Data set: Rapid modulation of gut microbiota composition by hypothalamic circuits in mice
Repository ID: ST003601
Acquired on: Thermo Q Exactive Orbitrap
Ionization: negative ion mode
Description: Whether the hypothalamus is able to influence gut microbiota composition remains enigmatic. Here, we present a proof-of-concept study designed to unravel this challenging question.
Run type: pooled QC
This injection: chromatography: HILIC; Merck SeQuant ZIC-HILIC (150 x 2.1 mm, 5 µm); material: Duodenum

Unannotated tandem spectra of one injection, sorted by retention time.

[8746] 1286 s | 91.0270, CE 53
very strong (70-100%): 57.3069,57.7855,65.0428,73.4605

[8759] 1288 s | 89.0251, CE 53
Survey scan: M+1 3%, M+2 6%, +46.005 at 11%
very strong (70-100%): 89.0251 | weak (0-10%): 71.0141,82.2342

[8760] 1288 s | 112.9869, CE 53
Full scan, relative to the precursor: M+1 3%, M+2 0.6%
very strong (70-100%): 68.9958 | weak (0-10%): 91.9883,91.9932,112.9869

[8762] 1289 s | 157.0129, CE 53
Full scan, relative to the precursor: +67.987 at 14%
very strong (70-100%): 89.0250 | strong (30-70%): 50.0473,54.0206,91.9892

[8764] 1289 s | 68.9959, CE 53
very strong (70-100%): 51.1181,54.2293,54.8304

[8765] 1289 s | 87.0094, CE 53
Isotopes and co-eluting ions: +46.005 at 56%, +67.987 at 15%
very strong (70-100%): 50.9093,52.6560,54.1349,66.4205,69.7875,76.2954

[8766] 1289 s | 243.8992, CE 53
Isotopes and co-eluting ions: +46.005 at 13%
very strong (70-100%): 61.9883 | medium (10-30%): 55.1214,85.1812,87.3630,89.5697,151.9502,218.7138

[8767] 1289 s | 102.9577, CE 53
very strong (70-100%): 54.7154,60.1155

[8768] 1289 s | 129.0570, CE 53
very strong (70-100%): 84.9438 | strong (30-70%): 91.9925 | medium (10-30%): 53.0240,72.0326

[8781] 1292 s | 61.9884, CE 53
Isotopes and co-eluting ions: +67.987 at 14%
very strong (70-100%): 61.9883

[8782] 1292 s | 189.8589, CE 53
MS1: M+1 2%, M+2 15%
very strong (70-100%): 61.9884 | strong (30-70%): 143.8665,161.8769 | weak (0-10%): 91.9901,101.8731,186.8401,189.8594

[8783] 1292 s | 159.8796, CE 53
very strong (70-100%): 61.9883,141.8695,159.8805 | medium (10-30%): 55.0018,73.9788,91.9920

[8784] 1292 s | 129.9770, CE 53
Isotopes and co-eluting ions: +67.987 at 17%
very strong (70-100%): 61.9884 | weak (0-10%): 66.0544,91.9925

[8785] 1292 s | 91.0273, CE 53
very strong (70-100%): 68.9858,72.5914,78.1990,80.7218

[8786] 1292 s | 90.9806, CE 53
very strong (70-100%): 55.2638,62.3226,72.5734

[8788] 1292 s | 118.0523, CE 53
very strong (70-100%): 74.0249,91.9911 | strong (30-70%): 72.0089,83.8807,84.0587

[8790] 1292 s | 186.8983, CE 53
very strong (70-100%): 61.9883 | strong (30-70%): 122.8954 | weak (0-10%): 78.9498,91.9930,142.1398

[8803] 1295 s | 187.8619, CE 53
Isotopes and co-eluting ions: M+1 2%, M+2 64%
very strong (70-100%): 61.9883 | strong (30-70%): 141.8695,159.8800 | weak (0-10%): 187.8620

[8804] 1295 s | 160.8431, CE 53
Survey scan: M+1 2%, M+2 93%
very strong (70-100%): 160.8435 | weak (0-10%): 57.0158,91.9937,135.8624

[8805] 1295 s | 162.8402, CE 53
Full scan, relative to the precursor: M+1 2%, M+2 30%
very strong (70-100%): 162.8405 | weak (0-10%): 56.6762,61.9884,85.2791,91.9927,131.4284

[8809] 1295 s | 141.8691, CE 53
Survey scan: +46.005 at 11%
very strong (70-100%): 74.5487,86.2214,124.0606 | strong (30-70%): 51.2483

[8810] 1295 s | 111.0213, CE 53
very strong (70-100%): 91.9935,111.0217 | strong (30-70%): 51.4042,62.7656,67.6489,74.3093,85.7321,91.9887

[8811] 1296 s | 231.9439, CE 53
very strong (70-100%): 61.9884 | medium (10-30%): 99.9268,106.0062,219.0243 | weak (0-10%): 132.9684

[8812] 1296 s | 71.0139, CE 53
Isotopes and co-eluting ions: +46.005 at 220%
very strong (70-100%): 71.0140 | medium (10-30%): 70.9343

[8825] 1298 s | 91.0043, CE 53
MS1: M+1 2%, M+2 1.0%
very strong (70-100%): 51.9565,55.0319,65.1207,77.6029

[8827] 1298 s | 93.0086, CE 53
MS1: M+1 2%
very strong (70-100%): 52.4729,52.4758,56.1058,59.8463,59.9058,75.6161,88.2274,90.1129

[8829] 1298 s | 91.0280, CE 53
very strong (70-100%): 50.6172,54.2035,78.7515,82.9084,88.6613

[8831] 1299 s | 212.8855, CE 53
very strong (70-100%): 61.9884,120.9004 | strong (30-70%): 184.9034 | medium (10-30%): 53.0672,54.0549,61.9535,166.8778

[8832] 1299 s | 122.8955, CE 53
very strong (70-100%): 59.2223,59.3558,66.7417,71.3073,85.2052

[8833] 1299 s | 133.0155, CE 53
very strong (70-100%): 68.9959 | strong (30-70%): 91.9906,115.0052 | medium (10-30%): 70.0293,82.0563,112.1084

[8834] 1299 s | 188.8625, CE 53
very strong (70-100%): 61.9885 | medium (10-30%): 53.0110,142.8697,160.8802,182.2140

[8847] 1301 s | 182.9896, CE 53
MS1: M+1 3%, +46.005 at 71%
very strong (70-100%): 68.9959 | medium (10-30%): 112.9871

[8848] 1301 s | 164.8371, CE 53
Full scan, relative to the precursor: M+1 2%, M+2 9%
very strong (70-100%): 164.8375 | medium (10-30%): 78.9594,84.9655,91.9921,96.9612,136.9344 | weak (0-10%): 60.0578

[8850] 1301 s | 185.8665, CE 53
very strong (70-100%): 61.9883 | strong (30-70%): 139.8744,157.8845 | medium (10-30%): 57.9756,63.8968,158.1198

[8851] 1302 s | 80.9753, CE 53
very strong (70-100%): 50.9231,54.9394,55.2424,59.8366

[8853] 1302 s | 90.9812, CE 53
very strong (70-100%): 51.1904,52.6498,56.9847,63.3163,66.7224,89.1729

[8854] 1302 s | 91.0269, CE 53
very strong (70-100%): 53.9120,60.9525,60.9796,64.0235,64.0639,71.1044,71.9996,77.8908,82.0283,83.0742,83.0794,84.0271,88.0938 | strong (30-70%): 54.8927,58.9946,61.9389

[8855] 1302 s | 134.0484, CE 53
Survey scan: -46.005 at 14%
very strong (70-100%): 134.0487 | strong (30-70%): 107.0377 | medium (10-30%): 60.0418,91.9934,92.0262,104.0151

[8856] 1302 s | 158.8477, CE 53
very strong (70-100%): 91.9905,158.8475 | strong (30-70%): 54.3782,60.2378,71.8336,78.1415,88.8739

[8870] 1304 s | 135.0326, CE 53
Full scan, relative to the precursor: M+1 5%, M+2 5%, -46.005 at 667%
very strong (70-100%): 92.0263 | strong (30-70%): 65.0146,135.0326 | medium (10-30%): 89.0252 | weak (0-10%): 52.8979,66.0099,67.0376,91.9918,95.0005

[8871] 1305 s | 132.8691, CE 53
very strong (70-100%): 132.8692 | strong (30-70%): 68.9960 | medium (10-30%): 63.9659,71.0137

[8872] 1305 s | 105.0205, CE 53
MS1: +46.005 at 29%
very strong (70-100%): 59.0137 | medium (10-30%): 86.8829,91.9899 | weak (0-10%): 59.4331,74.1705

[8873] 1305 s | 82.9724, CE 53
very strong (70-100%): 52.7422,54.1587,62.4452,64.6845,64.7271,65.1125 | strong (30-70%): 53.5137,59.7607

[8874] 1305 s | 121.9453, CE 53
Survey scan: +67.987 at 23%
very strong (70-100%): 61.9884 | medium (10-30%): 53.0564,61.0459,66.0351,94.0309

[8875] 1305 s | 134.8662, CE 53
very strong (70-100%): 92.0263,134.8668 | strong (30-70%): 65.0145,89.0250 | medium (10-30%): 51.9711,66.0098,91.9922,101.8567

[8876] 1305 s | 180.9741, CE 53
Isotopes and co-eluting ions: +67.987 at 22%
very strong (70-100%): 92.0267,92.9208 | strong (30-70%): 91.9887,148.8095,173.1841

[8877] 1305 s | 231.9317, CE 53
very strong (70-100%): 61.9883 | medium (10-30%): 54.3975,55.4149,60.6210,135.1968

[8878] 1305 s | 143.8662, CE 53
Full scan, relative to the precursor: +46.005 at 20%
very strong (70-100%): 91.9910,113.9096 | strong (30-70%): 72.0775,73.0784

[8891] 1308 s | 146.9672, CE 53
very strong (70-100%): 61.9883

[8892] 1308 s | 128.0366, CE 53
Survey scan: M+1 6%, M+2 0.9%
very strong (70-100%): 128.0368 | weak (0-10%): 51.2811,60.8310,64.5565,91.9902

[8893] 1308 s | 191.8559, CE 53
very strong (70-100%): 61.9884 | strong (30-70%): 145.8637,163.8743 | weak (0-10%): 91.9923,120.0925,137.0524,145.8740,162.0864,191.8571

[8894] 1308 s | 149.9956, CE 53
very strong (70-100%): 57.2321,61.6309,66.5755,73.2865,131.5482,145.5481,149.9954 | strong (30-70%): 54.8981,55.5174,55.6501,72.2314

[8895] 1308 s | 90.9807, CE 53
very strong (70-100%): 50.9608,54.8827,65.4368,77.8864,78.9024,88.2150

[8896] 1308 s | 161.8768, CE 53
very strong (70-100%): 143.8665 | strong (30-70%): 161.8771 | medium (10-30%): 75.0495,155.8141

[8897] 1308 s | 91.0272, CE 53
very strong (70-100%): 51.4222,60.3301,65.7247,70.8970,75.5210,80.6755,84.3741 | strong (30-70%): 67.0382,73.1485

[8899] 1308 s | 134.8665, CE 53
very strong (70-100%): 92.0261,134.8670 | strong (30-70%): 65.0148,89.0253 | medium (10-30%): 59.0601,66.0100,89.0876

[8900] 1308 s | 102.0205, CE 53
very strong (70-100%): 58.7482,59.5588,85.9866,97.4940 | strong (30-70%): 51.1899,52.6557

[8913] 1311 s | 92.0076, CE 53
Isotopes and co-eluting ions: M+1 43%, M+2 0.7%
very strong (70-100%): 52.1273,69.4399

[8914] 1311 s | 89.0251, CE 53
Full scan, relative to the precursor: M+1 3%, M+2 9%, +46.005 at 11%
very strong (70-100%): 89.0251 | weak (0-10%): 55.0739,71.0140,87.0090

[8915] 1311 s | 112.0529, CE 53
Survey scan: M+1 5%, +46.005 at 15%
very strong (70-100%): 112.0531 | weak (0-10%): 50.4668,77.2635,84.5308,91.9916

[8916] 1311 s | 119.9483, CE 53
very strong (70-100%): 61.9884 | weak (0-10%): 66.3604,68.9834,70.7791,71.2521,72.7929,90.2595,115.4298,115.5057

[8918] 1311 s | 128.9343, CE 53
very strong (70-100%): 84.9437 | strong (30-70%): 91.9924 | medium (10-30%): 60.9865

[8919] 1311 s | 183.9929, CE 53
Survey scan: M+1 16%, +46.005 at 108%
very strong (70-100%): 68.9959 | strong (30-70%): 69.9994 | medium (10-30%): 57.9757,113.9898,146.0572

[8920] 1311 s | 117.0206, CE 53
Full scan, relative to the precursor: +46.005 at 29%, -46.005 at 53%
very strong (70-100%): 73.0297 | strong (30-70%): 91.9908 | medium (10-30%): 51.3924,52.7274,69.8648,81.1453,109.3975,117.0202

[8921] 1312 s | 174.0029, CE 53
very strong (70-100%): 61.9883 | medium (10-30%): 60.9664,91.9905,143.0566 | weak (0-10%): 66.9414,70.0595

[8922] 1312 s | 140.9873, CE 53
very strong (70-100%): 86.6230,90.4235,91.9926,109.3326,125.1524 | strong (30-70%): 57.3665,58.6212,86.6766,96.5366

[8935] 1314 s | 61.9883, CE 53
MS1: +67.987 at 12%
very strong (70-100%): 61.9883

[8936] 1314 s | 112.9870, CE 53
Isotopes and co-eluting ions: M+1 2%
very strong (70-100%): 68.9958 | weak (0-10%): 73.1091,78.2467,78.5248,78.8128,79.4181,86.5094,92.6649,112.9870

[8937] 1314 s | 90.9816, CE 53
very strong (70-100%): 50.1625,51.8315,78.4349

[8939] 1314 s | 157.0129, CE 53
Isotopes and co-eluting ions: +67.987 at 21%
very strong (70-100%): 89.0253 | strong (30-70%): 144.0537 | medium (10-30%): 59.0778,78.9594

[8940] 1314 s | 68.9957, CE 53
very strong (70-100%): 51.4555,57.5074,59.5079

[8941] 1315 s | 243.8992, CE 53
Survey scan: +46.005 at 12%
very strong (70-100%): 61.9884 | medium (10-30%): 51.9192,73.9686,75.0830,170.0766,201.9009,210.8186,224.9551 | weak (0-10%): 53.0306

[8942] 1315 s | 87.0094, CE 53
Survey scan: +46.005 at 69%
very strong (70-100%): 87.0094 | strong (30-70%): 63.6474

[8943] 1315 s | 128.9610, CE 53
very strong (70-100%): 84.9438 | medium (10-30%): 62.1057,81.8893,91.0711
